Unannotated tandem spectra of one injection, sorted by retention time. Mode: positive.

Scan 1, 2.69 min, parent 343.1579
163.075 999
105.033 456
213.160 294
181.049 270
173.094 132
341.267 96
171.995 87
186.163 87
245.093 87
146.074 84
268.074 84
199.111 81
164.079 78
245.184 78
134.088 75
138.033 75
141.066 75
285.079 75
235.078 72
271.101 72
325.185 72
341.189 72
113.058 69
312.131 69
185.167 66
205.055 66
270.145 66
275.208 66

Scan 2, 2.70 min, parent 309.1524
307.149 999
139.050 500
99.043 405
293.148 358
121.041 339
265.155 339
218.124 245
236.066 236
237.092 236
93.073 226
143.092 226
220.108 226
274.160 217
283.052 217
290.893 217
243.062 207
276.156 207
289.129 207
235.163 198
241.035 198
127.110 188
135.078 188
157.098 188
229.152 188
242.145 188
245.073 188
250.159 188
280.006 188

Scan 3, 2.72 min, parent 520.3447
503.303 999
133.087 469
504.312 341
507.504 207
265.137 202
222.139 184
359.160 184
338.111 179
357.173 179
451.487 179
363.139 175
505.312 175
442.495 166
459.281 166
498.494 161
177.115 156
296.163 152
219.102 147
309.186 147
485.312 129
232.093 124
261.156 124
501.096 124
127.050 120
183.965 120
223.065 120
261.123 120
391.236 120

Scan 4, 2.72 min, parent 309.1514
307.150 999
139.048 511
307.120 404
169.066 369
292.132 357
142.133 285
173.123 273
209.114 273
210.045 273
245.152 273
156.108 262
167.066 262
174.116 262
211.176 262
225.110 262
237.036 262
249.185 262
291.140 262
181.120 250
222.059 250
290.140 250
115.073 238
268.087 238
280.322 238
111.079 226
144.050 226
165.093 226
176.119 226

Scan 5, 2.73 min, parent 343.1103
181.049 999
163.076 866
105.033 516
182.053 196
199.059 146
164.080 137
297.112 130
140.047 123
341.194 123
213.160 117
110.035 107
325.091 107
132.108 100
341.157 100
343.115 93
105.016 90
140.959 90
150.104 83
185.168 83
227.173 83
261.069 83
283.068 83
292.101 83
341.061 83
218.083 80
326.092 80
137.026 77
303.084 77

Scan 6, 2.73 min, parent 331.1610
149.059 999
329.216 772
137.062 178
221.152 174
287.122 174
105.034 155
313.147 148
150.061 125
243.139 121
275.202 117
151.076 114
210.069 114
176.055 110
255.098 110
211.079 98
239.171 98
122.037 95
139.068 95
145.016 95
175.121 95
223.077 95
296.166 95
193.057 91
240.076 91
93.067 87
158.074 87
165.083 87
313.069 87

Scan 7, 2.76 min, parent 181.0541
153.054 999
125.065 422
142.029 400
93.048 333
179.111 311
113.939 300
125.032 300
170.047 300
174.080 300
165.091 289
109.064 277
123.009 277
137.102 255
138.035 255
147.045 255
165.024 255
119.049 244
126.942 244
133.105 244
145.922 244
171.061 244
105.036 233
108.017 233
110.032 233
179.068 233
116.962 222
132.994 222
141.957 222

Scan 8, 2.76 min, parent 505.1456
209.154 999
489.203 690
503.306 690
95.054 642
311.132 642
324.074 642
174.098 619
247.108 619
327.102 619
137.097 595
177.165 595
196.051 595
267.158 595
270.058 595
293.115 595
499.775 595
180.978 571
241.097 571
277.009 571
291.038 571
151.042 547
281.135 547
392.102 547
173.129 524
221.136 524
279.091 524
362.223 524
133.105 500

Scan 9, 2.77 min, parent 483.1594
181.051 999
343.101 223
199.059 208
231.067 187
182.055 169
469.191 119
242.120 115
140.043 111
153.051 111
157.091 108
249.077 101
138.030 97
207.061 97
406.220 97
283.153 93
160.085 90
228.043 90
283.082 90
123.048 86
199.033 86
232.069 86
250.077 86
392.464 86
93.032 83
141.049 83
171.070 83
183.046 83
226.080 83

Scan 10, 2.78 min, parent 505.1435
191.143 999
181.044 707
209.154 694
210.161 451
426.102 366
141.075 353
171.078 353
375.119 353
125.094 329
131.052 329
177.096 329
195.041 329
334.087 329
123.045 317
251.021 317
105.069 305
146.071 305
170.120 305
106.043 292
205.095 292
268.064 292
122.108 280
185.126 280
207.136 280
262.101 280
279.131 280
463.090 280
121.108 268

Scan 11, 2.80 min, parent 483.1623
181.049 999
182.053 125
153.055 114
343.103 106
231.065 92
199.061 89
249.076 80
140.048 69
151.038 63
313.096 60
283.078 52
121.027 51
311.084 49
283.145 48
241.073 46
473.191 46
481.264 46
123.008 45
232.078 43
93.034 42
190.094 42
325.094 42
180.999 40
213.111 40
393.043 40
405.022 40
145.025 38
110.034 37

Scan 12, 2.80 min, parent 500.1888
181.049 999
343.101 370
199.058 237
325.091 189
182.052 180
153.055 134
183.055 94
344.104 87
209.150 67
176.008 62
263.081 62
263.142 62
121.099 58
232.060 58
414.084 58
432.105 58
122.077 55
124.994 55
188.980 55
207.065 55
334.047 55
443.047 55
450.233 55
110.067 53
127.007 53
241.069 53
317.078 53
118.105 51

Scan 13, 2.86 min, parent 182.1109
163.133 999
164.136 145
107.071 103
154.074 48
97.970 22
111.010 22
131.040 20

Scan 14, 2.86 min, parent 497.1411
181.049 999
325.091 137
153.053 103
343.101 103
337.104 97
182.052 80
123.012 65
183.057 60
344.113 60
271.091 51
216.085 48
363.662 48
209.084 46
301.715 46
334.170 46
380.196 46
97.060 44
345.086 43
382.149 43
145.053 41
161.101 41
200.068 41
227.080 41
287.103 41
299.092 41
299.154 41
379.243 41
479.566 41

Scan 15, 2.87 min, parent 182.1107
163.133 999
107.070 117
164.137 103
154.075 59
163.027 49
165.136 29
175.063 29
108.075 28
113.027 23
102.100 21
111.013 20

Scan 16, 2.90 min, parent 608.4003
267.155 999
309.140 216
365.132 212
268.164 153
591.367 132
367.210 111
293.141 104
310.150 104
346.072 104
347.043 104
116.071 94
120.078 94
245.068 94
538.047 94
605.612 94
606.268 94
290.106 90
153.049 87
379.231 87
453.673 87
475.174 87
195.066 84
263.097 84
373.184 84
538.199 84
164.082 80
205.075 80
292.125 80

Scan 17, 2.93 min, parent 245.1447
125.097 999
227.126 707
171.101 489
189.110 414
97.098 266
126.100 266
172.104 234
228.130 202
153.095 170
219.092 170
143.104 149
169.071 143
167.037 138
186.110 138
198.191 138
107.089 133
153.064 133
187.912 133
208.135 133
214.091 133
113.016 128
201.079 128
149.098 122
151.066 122
151.037 117
190.072 117
228.160 117
135.082 112

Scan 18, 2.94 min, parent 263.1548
227.127 999
245.137 887
125.096 552
189.111 372
171.101 349
209.152 268
246.140 216
191.144 151
228.128 135
227.161 127
228.166 114
153.092 109
107.085 101
235.056 96
191.187 70
199.058 70
217.024 70
126.097 68
172.104 68
210.016 68
210.159 68
122.037 65
124.082 65
235.102 65
109.102 62
197.057 62
239.082 62
255.153 62

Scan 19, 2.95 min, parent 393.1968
149.018 999
185.116 962
310.121 962
187.112 925
352.700 925
209.079 888
245.082 888
253.020 888
347.151 888
391.152 888
125.016 852
217.054 852
301.114 852
136.968 814
212.073 814
249.110 814
191.066 777
209.167 777
251.069 777
265.155 777
151.037 740
163.129 740
229.038 740
255.054 740
264.138 740
283.162 740
322.140 740
329.170 740

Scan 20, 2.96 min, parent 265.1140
205.087 999
173.059 712
217.083 361
115.055 278
203.069 265
145.065 195
174.063 185
209.118 185
190.062 182
249.147 160
155.060 131
248.097 131
235.096 124
218.092 121
204.071 118
206.088 115
227.130 115
191.108 99
235.063 99
156.063 96
191.063 96
157.118 93
147.048 89
189.152 89
172.136 86
175.042 86
128.063 83
130.044 80

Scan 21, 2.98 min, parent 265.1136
205.086 999
173.060 557
217.085 509
190.063 355
235.095 243
209.118 195
115.055 179
206.089 168
156.062 131
223.100 129
145.067 112
116.061 102
174.060 96
249.149 93
247.089 87
117.069 85
155.062 83
263.125 83
203.069 77
102.050 75
191.067 73
187.078 71
204.083 69
147.043 64
219.098 64
172.971 56
167.068 54
201.046 54

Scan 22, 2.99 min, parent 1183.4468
603.204 999
604.207 356
605.210 105
441.149 104
265.109 33
205.083 32
599.251 30
419.174 27
890.806 27
235.095 26
330.105 23
606.210 23
309.090 23
167.068 21

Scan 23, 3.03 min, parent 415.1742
227.061 999
171.030 793
209.047 728
245.070 619
201.047 478
233.084 467
211.094 358
213.055 337
163.047 326
251.103 326
201.073 315
144.078 293
399.272 293
115.054 282
135.080 282
139.009 282
97.035 272
184.035 272
248.081 272
197.043 261
215.084 261
282.089 261
413.213 261
205.061 250
247.100 250
334.138 250
413.256 250
185.110 239

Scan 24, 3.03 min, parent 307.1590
305.137 999
253.159 459
175.122 442
261.098 442
113.028 409
172.112 393
229.017 393
233.984 393
88.863 377
114.096 377
197.071 377
259.211 377
294.120 377
121.009 360
134.063 360
153.023 360
167.073 360
221.062 360
235.114 360
241.190 360
272.156 360
273.081 360
157.108 344
169.048 344
277.141 344
305.095 344
123.048 328
183.100 328

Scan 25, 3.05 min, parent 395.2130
393.190 999
211.095 586
185.109 459
233.082 448
205.083 356
151.038 344
195.174 344
230.137 333
231.137 322
179.084 310
206.119 298
225.159 287
392.235 287
167.140 276
241.128 276
377.263 276
137.098 264
175.112 264
199.178 264
231.031 264
262.111 264
279.068 264
235.132 253
268.136 253
306.121 253
325.181 253
339.235 253
371.979 253

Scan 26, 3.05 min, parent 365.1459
243.096 999
159.118 897
331.182 897
271.166 743
284.190 743
231.131 718
257.095 718
107.042 692
144.083 692
167.114 692
340.125 666
183.100 615
208.079 615
167.071 589
293.132 589
187.087 564
264.084 538
272.126 538
289.199 538
169.120 513
241.100 513
362.109 513
205.095 487
252.160 487
363.189 461
363.161 410
227.060 384
327.206 359

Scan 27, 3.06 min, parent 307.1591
247.077 999
289.145 893
305.137 723
290.140 659
267.157 638
245.152 574
125.063 553
128.101 489
259.058 489
286.147 489
184.097 468
230.083 468
252.169 468
277.300 468
201.066 446
251.040 446
276.080 446
132.081 425
133.086 425
177.112 425
193.155 425
218.077 425
245.065 425
259.205 425
291.175 425
163.078 404
205.106 404
223.097 404

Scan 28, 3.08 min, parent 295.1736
277.154 999
121.040 307
278.158 253
279.158 99
165.098 67
282.162 64
105.072 62
93.048 59
137.096 59
143.056 59
191.181 59
221.038 59
202.178 57
225.092 57
160.000 55
248.213 55
268.093 55
293.172 55
109.066 52
109.099 52
194.119 52
218.080 52
139.048 50
149.090 47
152.106 47
209.113 47
240.286 47
253.143 47

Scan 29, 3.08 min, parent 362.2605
163.075 999
326.232 304
105.032 281
251.199 255
308.223 165
133.088 133
280.228 110
210.111 104
249.185 104
324.223 101
243.148 93
286.111 93
164.077 90
199.131 87
352.140 84
102.070 81
347.195 81
155.101 78
201.108 78
131.084 75
146.094 75
280.135 75
116.050 72
137.131 72
200.137 72
106.035 70
215.176 70
227.122 67

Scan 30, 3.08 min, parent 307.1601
291.134 999
292.136 249
305.129 52
269.159 49
286.972 44
223.103 42
260.192 42
281.124 42
168.077 39
275.066 38
92.038 36
181.117 36
291.082 36
150.983 35
206.070 35
305.099 35
111.077 33
165.100 33
213.094 33
249.116 33
269.097 33
273.129 33
290.978 33
121.044 32
181.085 32
183.068 32
193.124 32
214.087 32

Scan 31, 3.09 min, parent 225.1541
207.137 999
208.139 271
149.097 234
163.110 230
145.104 173
137.098 170
125.096 158
181.124 158
189.132 158
155.071 155
191.142 155
187.077 136
176.037 117
161.137 106
119.086 102
170.979 102
211.093 102
124.979 98
182.101 98
182.154 98
191.105 98
198.080 98
162.135 90
164.112 90
167.105 90
139.063 87
149.058 87
153.127 87

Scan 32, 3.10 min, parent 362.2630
163.076 999
105.034 261
251.199 256
233.187 160
326.226 160
164.077 148
133.084 131
309.228 113
230.145 107
149.132 99
215.175 93
327.233 93
107.085 84
141.094 84
167.068 81
279.121 75
124.080 73
215.781 73
227.122 73
137.096 70
242.111 70
247.137 70
247.168 70
305.168 70
105.069 67
151.083 67
158.106 67
195.130 67

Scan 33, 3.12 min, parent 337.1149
335.180 999
283.149 392
297.166 274
149.137 264
181.048 264
226.044 264
105.070 255
120.084 255
110.974 245
335.142 245
111.043 235
157.088 235
257.074 235
303.143 235
151.059 215
153.094 215
278.845 215
321.159 215
166.088 206
178.095 206
275.198 206
105.031 196
106.039 196
111.085 196
155.110 196
174.022 196
225.128 196
259.138 196

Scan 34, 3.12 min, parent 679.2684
365.134 999
337.107 628
366.137 256
353.199 157
195.099 153
259.096 153
363.179 145
518.171 122
338.116 119
444.664 115
163.088 111
479.662 111
319.117 107
574.277 107
530.221 100
351.122 96
120.053 92
183.105 92
345.123 92
369.127 92
398.736 92
110.073 88
131.086 88
339.106 88
351.178 88
379.731 88
416.170 88
417.238 88

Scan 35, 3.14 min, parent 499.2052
337.108 999
229.050 442
496.687 442
382.662 279
151.049 269
496.230 269
199.058 250
261.094 250
263.126 240
406.139 240
429.339 240
117.087 231
271.136 231
331.121 231
344.020 231
159.079 221
120.016 211
185.124 211
227.059 211
229.008 211
235.068 211
259.170 211
316.024 211
320.131 211
333.120 211
189.078 202
247.064 202
437.485 202

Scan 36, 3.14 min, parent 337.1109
335.182 999
335.133 299
258.088 252
152.062 243
319.149 243
112.077 233
335.407 233
246.112 224
163.111 215
196.092 215
244.107 215
285.163 215
133.068 205
163.073 205
213.166 205
238.084 205
318.180 205
326.132 205
91.050 196
137.133 196
209.118 196
227.135 196
269.078 196
307.092 196
330.213 196
94.065 187
128.058 187
234.066 187

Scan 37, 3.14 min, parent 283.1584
265.140 999
253.088 973
281.126 922
140.113 692
189.166 666
125.023 641
244.247 641
271.074 641
121.042 615
167.035 615
221.150 615
230.098 615
130.046 589
205.121 589
206.127 564
219.191 564
139.077 538
155.108 538
163.146 538
111.119 512
207.179 512
254.085 512
281.171 512
107.051 487
123.074 487
137.089 487
244.045 487
267.162 487

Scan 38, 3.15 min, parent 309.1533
291.134 999
292.137 121
293.138 40
307.151 32
121.037 21

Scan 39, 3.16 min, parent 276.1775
232.180 999
233.180 264
138.127 204
258.078 134
235.093 115
150.127 105
188.141 99
181.048 86
209.021 86
221.153 86
95.066 83
185.083 83
214.067 83
183.138 80
205.058 80
231.167 80
265.097 76
158.997 73
161.005 73
202.082 73
125.056 67
133.065 67
239.122 67
257.247 67
259.145 67
94.063 64
139.131 60
222.967 60

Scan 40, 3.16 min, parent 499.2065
337.103 999
496.678 519
151.042 382
497.183 353
497.267 323
490.202 313
462.795 284
133.049 274
330.676 274
219.027 264
139.042 255
273.078 255
240.101 245
350.065 245
104.072 235
110.069 235
205.075 215
273.220 215
293.064 215
308.142 215
327.095 215
343.113 215
435.184 215
473.001 215
297.142 206
311.133 206
365.084 206
369.124 206

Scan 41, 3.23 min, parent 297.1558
279.138 999
237.089 460
223.075 408
251.106 396
277.153 341
295.168 297
280.143 279
261.127 256
194.073 183
211.073 166
213.090 163
257.245 157
181.065 140
165.068 137
278.155 137
218.075 131
141.067 128
239.098 119
153.067 117
197.064 117
219.081 117
129.065 114
193.119 111
204.095 108
189.065 105
203.078 105
199.077 102
274.707 99

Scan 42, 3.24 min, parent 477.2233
297.148 999
279.138 689
298.150 220
223.075 182
280.144 150
211.074 121
237.090 118
315.161 105
219.079 88
251.108 81
265.014 77
224.083 75
197.096 70
199.072 66
299.165 65
195.079 61
197.058 61
249.085 60
213.093 56
202.078 55
267.155 54
151.046 51
171.083 50
265.144 47
209.094 46
381.168 46
190.076 45
210.069 45

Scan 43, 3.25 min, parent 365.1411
243.096 999
326.236 474
363.217 410
242.145 346
167.081 333
261.123 333
344.673 333
109.033 320
192.081 320
353.100 320
328.225 307
209.150 295
282.085 295
319.203 295
151.037 282
151.105 282
164.079 282
193.122 282
207.150 282
301.128 282
307.149 282
328.254 282
329.181 282
337.172 282
160.123 269
200.134 269
245.109 269
307.102 269

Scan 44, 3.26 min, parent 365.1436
251.130 999
251.198 981
326.235 821
363.177 749
303.171 517
309.169 482
147.118 464
153.128 464
159.048 464
177.083 464
349.198 464
189.002 446
272.129 446
95.086 428
207.202 428
310.173 428
311.204 428
329.185 428
318.198 410
346.184 410
141.125 392
157.095 392
179.145 392
201.131 392
245.155 392
305.141 392
328.261 392
345.256 392

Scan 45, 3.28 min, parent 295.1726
277.154 999
121.041 126
278.159 105
293.135 71
159.055 60
259.147 56
122.044 47
237.226 41
147.118 40
153.091 40
193.127 40
293.168 36
257.243 33
105.038 31
186.085 31
199.067 31
241.141 31
165.095 30
201.125 30
223.153 30
195.036 29
211.130 29
293.207 29
213.227 28
267.053 28
146.172 26
125.099 25
131.002 25

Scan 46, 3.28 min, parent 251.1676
249.148 999
249.112 904
163.114 785
211.990 690
225.226 690
145.102 666
226.068 666
209.077 642
235.142 642
200.058 619
209.118 594
159.118 571
229.996 571
139.089 547
189.086 547
233.097 547
193.899 523
203.104 523
227.063 523
125.056 500
135.079 500
147.080 500
151.108 500
167.107 500
173.131 500
191.088 500
216.138 500
217.077 500

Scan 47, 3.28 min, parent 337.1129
335.184 999
222.077 366
103.053 204
273.996 183
329.202 183
152.075 176
226.110 176
120.095 169
167.081 169
233.073 169
267.062 169
131.073 162
251.163 162
295.045 162
311.695 162
199.056 155
205.055 155
220.799 155
221.081 155
273.177 155
245.149 148
274.032 148
130.069 141
133.104 141
195.027 141
246.140 141
256.176 141
318.212 141

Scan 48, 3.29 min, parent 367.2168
365.135 999
365.192 130
309.168 87
251.124 79
365.235 77
293.137 68
265.149 48
253.140 45
271.107 41
335.080 38
159.088 35
286.094 35
207.059 33
289.122 32
225.086 31
254.223 31
349.191 31
145.056 30
167.071 30
205.087 30
211.062 30
238.112 30
309.114 30
365.074 30
183.110 29
200.131 29
213.111 29
287.114 29

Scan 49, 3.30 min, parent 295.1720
277.154 999
275.202 143
147.118 125
211.135 121
278.157 114
135.082 99
115.090 95
236.118 95
127.113 92
151.103 92
158.106 88
193.128 88
229.074 88
127.067 84
141.072 84
99.083 81
277.105 81
107.865 77
145.102 77
147.077 77
167.145 77
205.950 77
279.145 77
280.168 77
104.062 73
121.040 73
121.108 73
135.114 73

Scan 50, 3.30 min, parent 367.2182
365.136 999
251.126 167
365.194 125
243.097 61
309.166 59
215.104 38
328.949 36
264.165 32
109.099 31
139.112 31
288.193 31
321.092 31
349.202 31
233.112 30
291.112 30
329.195 30
137.100 28
206.081 28
211.130 28
252.123 28
110.971 27
146.061 27
165.090 27
190.042 27
200.072 27
291.153 27
120.064 26
127.856 26

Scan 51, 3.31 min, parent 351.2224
333.207 999
349.196 771
293.143 485
327.159 457
315.212 442
139.113 385
240.156 385
270.135 371
237.128 342
132.070 328
273.077 328
349.168 328
167.071 314
127.036 300
147.099 300
248.125 300
275.129 300
340.151 300
173.097 285
275.166 285
295.154 285
306.013 285
342.425 285
117.059 271
133.088 271
141.113 271
156.085 271
192.032 271

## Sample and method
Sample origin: Homo sapiens
MS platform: maXis
Material: skin swab
Study: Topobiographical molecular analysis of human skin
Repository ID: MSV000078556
